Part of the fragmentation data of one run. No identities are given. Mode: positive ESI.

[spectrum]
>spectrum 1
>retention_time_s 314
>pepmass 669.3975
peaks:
- 189.1237 (42),
- 215.0804 (64),
- 241.0619 (45),
- 243.9352 (41),
- 250.9168 (51),
- 265.1756 (53),
- 267.1239 (48),
- 282.8866 (52),
- 297.1971 (45),
- 317.1696 (51),
- 334.1870 (48),
- 343.7328 (65),
- 344.2238 (61),
- 357.1534 (50),
- 371.1566 (45),
- 398.2619 (42),
- 399.9518 (50),
- 403.2505 (40),
- 403.8943 (42),
- 469.2238 (44),
- 479.6852 (52),
- 487.1291 (67),
- 491.9513 (49),
- 564.7955 (64),
- 572.2988 (42),
- 573.9237 (47),
- 633.3462 (41),
- 665.4661 (100),
- 666.4112 (42),
- 667.3210 (44),
- 667.4187 (40)

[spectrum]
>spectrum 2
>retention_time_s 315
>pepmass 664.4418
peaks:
- 133.0817 (44),
- 149.0927 (47),
- 177.1071 (93),
- 189.1207 (47),
- 229.1058 (49),
- 230.0860 (50),
- 233.1889 (78),
- 243.1180 (67),
- 267.1626 (45),
- 277.2175 (60),
- 301.0765 (44),
- 304.1129 (47),
- 310.9823 (44),
- 339.1571 (54),
- 345.1361 (44),
- 355.1547 (57),
- 369.2570 (49),
- 396.1511 (45),
- 399.1795 (47),
- 407.1812 (52),
- 409.1913 (44),
- 409.2517 (71),
- 452.3008 (54),
- 502.2595 (52),
- 523.6167 (62),
- 527.3444 (44),
- 535.2938 (51),
- 542.2668 (48),
- 557.2190 (52),
- 589.1093 (51),
- 623.3123 (57),
- 647.4402 (100),
- 649.3188 (44),
- 661.1236 (49),
- 661.3846 (64),
- 662.2141 (55)

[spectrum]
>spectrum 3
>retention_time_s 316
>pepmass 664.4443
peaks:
- 121.0611 (25),
- 135.0036 (31),
- 159.0931 (38),
- 159.1196 (26),
- 183.1010 (31),
- 233.1894 (55),
- 235.1272 (45),
- 256.9013 (25),
- 266.1097 (25),
- 270.9827 (27),
- 277.2078 (59),
- 285.1405 (26),
- 331.8403 (36),
- 334.2159 (33),
- 337.2100 (32),
- 353.2083 (30),
- 355.2260 (32),
- 357.1381 (26),
- 361.0834 (30),
- 407.1893 (32),
- 478.8438 (32),
- 533.1056 (28),
- 543.5470 (29),
- 549.2697 (35),
- 567.2954 (26),
- 573.3035 (26),
- 576.0710 (30),
- 576.2908 (28),
- 582.4711 (30),
- 594.1249 (29),
- 606.1147 (29),
- 644.4136 (30),
- 647.4330 (100),
- 648.4357 (41),
- 649.4406 (31),
- 661.2112 (26)

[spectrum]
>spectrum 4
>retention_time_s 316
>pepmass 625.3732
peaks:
- 111.0896 (55),
- 128.9559 (56),
- 133.0611 (46),
- 155.0662 (100),
- 174.1266 (48),
- 183.1010 (56),
- 200.1077 (68),
- 209.1263 (47),
- 226.9526 (48),
- 253.1411 (52),
- 282.3175 (75),
- 321.1769 (54),
- 351.1973 (47),
- 353.9068 (54),
- 357.6950 (63),
- 358.1958 (48),
- 398.2020 (48),
- 407.1888 (51),
- 419.2310 (47),
- 422.1728 (47),
- 428.6591 (47),
- 439.2069 (59),
- 469.1243 (57),
- 480.1514 (46),
- 481.0808 (51),
- 498.1642 (55),
- 501.7379 (48),
- 538.2448 (69),
- 539.2492 (93),
- 540.2853 (84),
- 566.3098 (55),
- 582.3510 (54),
- 600.3073 (54),
- 610.3855 (55),
- 622.3009 (53),
- 623.4376 (47)

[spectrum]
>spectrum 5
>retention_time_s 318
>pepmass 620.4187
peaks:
- 99.9902 (39),
- 121.0632 (44),
- 131.0687 (39),
- 147.0739 (33),
- 151.1069 (38),
- 155.0545 (40),
- 163.0743 (38),
- 172.1335 (39),
- 175.0970 (49),
- 219.1273 (40),
- 233.1916 (59),
- 257.0385 (39),
- 265.1234 (43),
- 267.1561 (41),
- 277.2104 (100),
- 319.2286 (39),
- 323.2178 (56),
- 325.2095 (51),
- 326.1973 (38),
- 343.1865 (46),
- 353.2816 (41),
- 357.9585 (39),
- 400.0629 (42),
- 416.8485 (55),
- 448.1198 (38),
- 471.5069 (60),
- 479.2096 (45),
- 491.2623 (38),
- 495.1920 (53),
- 511.1396 (55),
- 528.5518 (46),
- 543.3334 (41),
- 565.1450 (43),
- 603.4121 (92),
- 604.4106 (41),
- 605.4092 (44)

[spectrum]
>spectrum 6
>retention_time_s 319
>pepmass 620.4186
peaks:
- 77.0881 (42),
- 111.0455 (33),
- 133.0632 (38),
- 133.0863 (33),
- 135.0775 (35),
- 147.0774 (77),
- 165.0924 (76),
- 170.0999 (35),
- 171.0566 (35),
- 177.0249 (35),
- 185.0776 (35),
- 209.1175 (32),
- 215.0888 (41),
- 217.1693 (32),
- 217.9767 (32),
- 229.1689 (32),
- 233.1894 (77),
- 234.1911 (55),
- 251.0930 (41),
- 277.2113 (100),
- 280.2109 (31),
- 301.1717 (50),
- 336.9246 (31),
- 337.1987 (41),
- 363.1967 (33),
- 365.2669 (32),
- 367.2304 (31),
- 369.1573 (33),
- 485.1490 (34),
- 491.2807 (59),
- 495.2316 (36),
- 497.8262 (40),
- 603.4145 (97),
- 603.5737 (41),
- 604.4087 (75),
- 609.6230 (38)

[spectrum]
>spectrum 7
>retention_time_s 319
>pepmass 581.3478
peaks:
- 109.0972 (24),
- 145.1023 (26),
- 156.0722 (26),
- 161.1330 (33),
- 207.1677 (27),
- 227.1246 (58),
- 241.1512 (24),
- 243.1116 (24),
- 269.1474 (33),
- 279.1899 (47),
- 280.1909 (24),
- 301.1709 (100),
- 302.1765 (45),
- 303.1798 (26),
- 307.1784 (28),
- 307.9778 (25),
- 308.1944 (32),
- 309.1806 (25),
- 313.1627 (26),
- 323.1808 (28),
- 323.2159 (60),
- 324.2011 (32),
- 325.2021 (25),
- 326.2367 (28),
- 355.1882 (24),
- 363.1322 (26),
- 389.1895 (26),
- 400.7118 (24),
- 415.2446 (28),
- 458.4422 (29),
- 521.2189 (26),
- 533.3763 (26),
- 534.2363 (26),
- 578.3754 (28),
- 579.2838 (28),
- 579.3569 (94)

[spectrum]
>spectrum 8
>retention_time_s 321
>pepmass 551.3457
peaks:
- 217.1248 (5),
- 251.1287 (8),
- 263.1305 (79),
- 264.1335 (13),
- 265.1449 (4),
- 279.1907 (25),
- 280.1926 (6),
- 281.1394 (30),
- 282.1451 (7),
- 283.1509 (4),
- 293.2064 (5),
- 295.1558 (100),
- 296.1594 (29),
- 297.1604 (5),
- 299.1501 (10),
- 313.1667 (56),
- 314.1714 (10),
- 331.1775 (3)

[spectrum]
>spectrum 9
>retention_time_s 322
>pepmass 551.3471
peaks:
- 251.1299 (3),
- 263.1304 (45),
- 264.1335 (8),
- 279.1918 (21),
- 281.1410 (21),
- 293.2074 (5),
- 295.1573 (100),
- 296.1599 (14),
- 299.1512 (3),
- 313.1674 (31),
- 314.1703 (5)

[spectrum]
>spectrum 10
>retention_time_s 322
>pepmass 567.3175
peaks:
- 112.9710 (5),
- 126.9825 (5),
- 146.9919 (5),
- 151.0172 (6),
- 178.9767 (5),
- 179.0487 (9),
- 191.0452 (5),
- 195.0087 (7),
- 207.0810 (7),
- 209.0210 (6),
- 214.0220 (5),
- 222.0309 (5),
- 231.0816 (9),
- 233.0956 (13),
- 235.1094 (8),
- 278.0966 (11),
- 279.1025 (100),
- 279.1905 (14),
- 280.1051 (27),
- 297.1134 (34),
- 298.1143 (4),
- 301.1770 (5),
- 309.1324 (5),
- 311.1279 (27),
- 312.1312 (5),
- 313.1260 (5),
- 329.1389 (22),
- 342.1475 (13),
- 343.1493 (7),
- 360.1615 (6),
- 425.1946 (5),
- 503.2806 (4),
- 534.2935 (8),
- 535.3057 (50),
- 536.3097 (18),
- 565.3349 (8)

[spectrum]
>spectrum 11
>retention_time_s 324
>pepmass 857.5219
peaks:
- 301.1739 (100),
- 302.1770 (17),
- 303.1813 (5),
- 579.3588 (10),
- 580.3625 (4)

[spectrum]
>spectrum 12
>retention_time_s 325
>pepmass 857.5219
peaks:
- 301.1727 (100),
- 302.1781 (18),
- 303.1764 (4),
- 579.3557 (8),
- 580.3650 (4)

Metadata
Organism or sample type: Cyanobacteria
MS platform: maXis
Study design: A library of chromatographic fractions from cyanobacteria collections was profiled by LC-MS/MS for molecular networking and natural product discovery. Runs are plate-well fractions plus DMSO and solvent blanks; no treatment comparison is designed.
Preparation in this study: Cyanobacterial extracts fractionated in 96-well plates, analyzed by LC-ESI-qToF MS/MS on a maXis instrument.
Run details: method: LC-ESI-qToF MS/MS, maXis
Dataset: Cyanobacteria
